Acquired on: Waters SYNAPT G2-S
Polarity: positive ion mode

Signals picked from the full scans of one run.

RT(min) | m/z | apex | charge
6.55 | 294.0647 | 3.3e3 | -
6.55 | 308.2176 | 3.1e3 | 1
6.55 | 456.3314 | 2.8e3 | -
6.55 | 226.1800 | 2.7e3 | -
6.55 | 416.2627 | 2.5e3 | -
6.55 | 288.1801 | 2.4e3 | -
6.55 | 423.1619 | 2.4e3 | -
6.55 | 663.4511 | 2.1e3 | -
6.55 | 310.2005 | 1.7e3 | -
6.55 | 642.1498 | 1.0e3 | -
6.55 | 717.3683 | 7.9e2 | -
6.63 | 204.0334 | 8.6e3 | -
6.63 | 264.0541 | 5.9e3 | -
6.63 | 625.3609 | 5.7e3 | -
6.63 | 354.1839 | 4.8e3 | -
6.63 | 149.0602 | 4.8e3 | -
6.63 | 241.9982 | 4.6e3 | -
6.63 | 210.0501 | 4.5e3 | -
6.63 | 319.2417 | 4.3e3 | -
6.63 | 398.1733 | 3.9e3 | 1
6.63 | 633.3009 | 3.5e3 | -
6.63 | 131.0495 | 2.8e3 | -
6.63 | 359.2399 | 2.6e3 | -
6.63 | 647.3418 | 2.4e3 | -
6.63 | 379.1358 | 2.2e3 | -
6.63 | 200.1760 | 2.0e3 | -
6.63 | 522.3531 | 2.0e3 | -
6.63 | 643.1573 | 1.9e3 | -
6.63 | 397.0656 | 1.5e3 | -
6.63 | 833.2534 | 1.3e3 | -
6.63 | 722.5075 | 1.1e3 | -
6.63 | 521.3390 | 1.0e3 | -
6.63 | 286.0342 | 9.4e2 | -
6.69 | 558.2245 | 9.1e3 | 1
6.69 | 574.1989 | 8.7e3 | -
6.69 | 191.0850 | 8.1e3 | -
6.69 | 256.0973 | 6.5e3 | -
6.69 | 694.1466 | 5.3e3 | -
6.69 | 104.1076 | 5.0e3 | -
6.69 | 282.0488 | 3.9e3 | -
